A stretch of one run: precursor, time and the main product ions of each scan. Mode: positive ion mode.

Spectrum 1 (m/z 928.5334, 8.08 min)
# high (>25%)
103.0757
# mid (5-25%)
147.1015 225.0426 311.0978 104.0790 207.0865
# low (<5%)
181.0708 147.0472 89.0602 251.1122 91.0579

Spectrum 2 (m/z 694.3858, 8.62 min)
# high (>25%)
103.0757 147.1014
# mid (5-25%)
225.0426 237.0788 147.0471
# low (<5%)
104.0790 89.0601 207.0865 226.0428 255.0894 191.0732 227.0214 115.0756 249.0789 694.3845 281.1051 91.0578 251.1126 159.1015 181.0709

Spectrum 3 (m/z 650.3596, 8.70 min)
# high (>25%)
103.0756 147.1014
# mid (5-25%)
225.0425 237.0788 207.0864 255.0895 281.1050 104.0789
# low (<5%)
251.1124 91.0578 147.0470 181.0706 227.0216 226.0427 89.0601 249.0789 115.0755 191.0732 238.0791 159.1014

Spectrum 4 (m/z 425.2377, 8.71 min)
# high (>25%)
103.0757
# mid (5-25%)
181.0708 147.1014 207.0865 163.0602 167.0552
# low (<5%)
104.0801 182.0749 251.1126

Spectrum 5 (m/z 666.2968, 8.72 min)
# high (>25%)
355.0693 309.2781 103.0756 285.0091 91.0578 356.0698
# mid (5-25%)
310.2816 357.0674 373.0798 147.1013 286.0093 268.9777 303.0195 89.0601 133.0679 133.0857
# low (<5%)
374.0801 287.0075 123.0805

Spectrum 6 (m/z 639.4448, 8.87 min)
# high (>25%)
359.2037
# mid (5-25%)
360.2070 639.4442 103.0757

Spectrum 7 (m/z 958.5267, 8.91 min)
# high (>25%)
103.0757
# mid (5-25%)
147.1014 299.0613 237.0789
# low (<5%)
104.0790 181.0709 147.0471 225.0427 207.0865 89.0602

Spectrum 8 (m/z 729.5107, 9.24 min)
# high (>25%)
447.2560 103.0757
# mid (5-25%)
448.2592 729.5107 147.1014
# low (<5%)
89.0602 147.0470 95.0163

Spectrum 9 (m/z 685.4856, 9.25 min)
# high (>25%)
403.2299
# mid (5-25%)
404.2333 685.4849 103.0757

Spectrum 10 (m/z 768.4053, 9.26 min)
# high (>25%)
103.0757
# mid (5-25%)
147.1014 299.0611 167.0553 147.0471 237.0788 225.0426 311.0972
# low (<5%)
89.0601 149.0446 104.0789 191.0732 300.0617 207.0865 159.1015 115.0755

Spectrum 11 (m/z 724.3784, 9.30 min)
# high (>25%)
103.0757 147.1014
# mid (5-25%)
299.0612 167.0553 237.0789 311.0974 207.0865 104.0789
# low (<5%)
225.0425 149.0446 181.0709 255.0895 115.0755 147.0471 89.0601 300.0617

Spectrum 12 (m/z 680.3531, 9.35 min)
# high (>25%)
103.0756 147.1014
# mid (5-25%)
237.0788 167.0553 299.0612 207.0865 311.0972 104.0789
# low (<5%)
225.0426 181.0709 255.0896 281.1048

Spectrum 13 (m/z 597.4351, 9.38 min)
# high (>25%)
315.1773
# mid (5-25%)
316.1807 597.4330 103.0756

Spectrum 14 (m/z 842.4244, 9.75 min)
# high (>25%)
103.0757
# mid (5-25%)
147.1014 239.0948 299.0612 147.0471 237.0788 167.0552
# low (<5%)
89.0602 104.0789 225.0427 91.0578 191.0731 311.0969 95.0162 181.0710 87.0445 195.0502

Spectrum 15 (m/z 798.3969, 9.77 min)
# high (>25%)
103.0756
# mid (5-25%)
147.1014 239.0948 299.0612 237.0789 167.0552 104.0790
# low (<5%)
225.0425 207.0866 91.0578 311.0970 147.0471 89.0602 181.0708

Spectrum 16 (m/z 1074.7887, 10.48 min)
# high (>25%)
309.2845 103.0770
# mid (5-25%)
310.2879 89.0613 291.2372 247.2098 87.0456 147.1038 133.0878 85.1027
# low (<5%)
95.0871 121.0666 81.0714 147.0826

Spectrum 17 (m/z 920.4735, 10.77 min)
# high (>25%)
103.0757
# mid (5-25%)
147.1015 89.0610 87.0453 95.0171 147.0488
# low (<5%)
133.0868 104.0799 299.0659

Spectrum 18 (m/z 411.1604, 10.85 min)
# high (>25%)
411.1621
# low (<5%)
90.9780 301.1465 300.2964 184.8908 396.2485 343.2309 327.3495 107.9684 123.9008 178.9997 104.8631

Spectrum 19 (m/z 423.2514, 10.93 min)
# high (>25%)
359.2096 189.0056 377.2194 173.0107 174.9900 177.0082 116.9735 158.9953 203.0242 185.0131 360.2173 341.2039 116.9861
# mid (5-25%)
191.0038 145.0176 187.0288 328.8232 191.0240 181.0541 361.2122 195.0707 378.2263

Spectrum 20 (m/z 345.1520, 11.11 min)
# high (>25%)
345.1516 155.0703 173.0807
# mid (5-25%)
253.8838 226.8977 208.8852 84.9608 291.8506 113.9648 308.8128 336.8503 294.8872 250.9409
# low (<5%)
308.8541 159.9716 217.1098 282.8844 216.1269 330.7866 76.9485 225.8139 143.1098

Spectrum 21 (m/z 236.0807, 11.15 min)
# high (>25%)
213.9225 236.0803 155.0701
# mid (5-25%)
163.0276 169.9351 201.9226 183.9147 214.0888 231.9333 203.9382 219.9331 193.1002 113.9653 214.9260 84.9611 111.0455 173.0832 155.9773 181.0640 83.0504 172.9800 156.0757

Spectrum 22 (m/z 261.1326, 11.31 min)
# high (>25%)
155.0701 261.1365 237.9088 173.0807
# mid (5-25%)
224.8987 111.0443 256.8870 149.0234 206.8909 255.9231 217.1106 83.0505 226.8966 84.9610 113.9651 252.8959 238.8807 156.0755 129.0556 256.8533
# low (<5%)
155.9762 131.9752

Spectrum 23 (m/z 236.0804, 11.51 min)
# high (>25%)
213.9224 201.9256
# mid (5-25%)
183.9121 169.9326 155.0701 203.9381 236.0800 231.9331 219.9326 214.0851 214.9264 173.0807 163.0276
# low (<5%)
185.9302 111.0456 193.1001 101.0607

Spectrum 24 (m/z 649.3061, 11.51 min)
# high (>25%)
155.0703 217.1101
# mid (5-25%)
173.0830 111.0452 649.3152 314.7186
# low (<5%)
132.8897 140.9710

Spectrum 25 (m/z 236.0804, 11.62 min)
# high (>25%)
213.9224
# mid (5-25%)
183.9120 201.9224 236.0803 203.9382 169.9326 155.0700 231.9370 214.9230 173.0811 163.0275 219.9332 214.0856 185.9274 111.0441
# low (<5%)
193.0993

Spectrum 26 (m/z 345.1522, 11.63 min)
# high (>25%)
345.1522 155.0705 173.0833 322.8680
# mid (5-25%)
217.1094 294.8745 267.8836 111.0452
# low (<5%)
136.0631 91.9263 234.9189 309.8597 129.0559 330.8327 204.0871 85.9030

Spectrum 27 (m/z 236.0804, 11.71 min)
# high (>25%)
213.9225 201.9225
# mid (5-25%)
183.9122 169.9328 236.0804 203.9382 155.0701 231.9327 219.9336 163.0280 214.9265 214.0892 185.9284 173.0810
# low (<5%)
111.0455 213.8935 193.1004 156.0758

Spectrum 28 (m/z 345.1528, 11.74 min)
# high (>25%)
345.1520 155.0703 173.0833
# mid (5-25%)
322.8697 294.8706 156.0737 111.0448 230.9015
# low (<5%)
209.9235

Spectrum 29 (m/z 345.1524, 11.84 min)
# high (>25%)
345.1516 173.0808 155.0703 322.8683
# mid (5-25%)
111.0453 217.1099 322.8328 294.8722
# low (<5%)
84.9609 106.8486

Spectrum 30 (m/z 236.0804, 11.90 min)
# high (>25%)
213.9224 236.0802
# mid (5-25%)
155.0701 203.9383 201.9226 169.9326 183.9147 231.9333 163.0277 219.9335 173.0808 214.0854 214.9264 111.0456 193.1001
# low (<5%)
185.9301 84.9611 217.1098 129.0558

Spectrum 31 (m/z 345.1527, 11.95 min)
# high (>25%)
345.1519 155.0701
# mid (5-25%)
173.0833 322.8685 111.0447 217.1090 294.8755 340.8778
# low (<5%)
266.8738 116.9716 333.7289 85.8969

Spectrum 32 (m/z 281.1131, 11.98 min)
# high (>25%)
219.0762 89.0611 237.0867 193.0997 107.0704
# mid (5-25%)
175.0523 220.0827 231.9021 253.8844 259.8979 236.8808 147.0566
# low (<5%)
193.0625 226.8956 81.0708

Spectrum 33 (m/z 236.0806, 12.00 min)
# high (>25%)
213.9224 236.0802
# mid (5-25%)
155.0701 201.9224 203.9380 169.9327 231.9330 183.9120 214.0858 219.9327 163.0275 173.0830 214.9259 111.0456
# low (<5%)
185.9304 90.9778 193.0997 217.1100

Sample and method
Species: Homo sapiens
Instrument: Q Exactive
Study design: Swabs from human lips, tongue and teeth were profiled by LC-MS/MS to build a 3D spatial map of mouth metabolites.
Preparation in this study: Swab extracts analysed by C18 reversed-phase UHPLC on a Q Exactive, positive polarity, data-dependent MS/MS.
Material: mouth swab
Method: C18 RP-UHPLC, Q Exactive, positive mode
Study: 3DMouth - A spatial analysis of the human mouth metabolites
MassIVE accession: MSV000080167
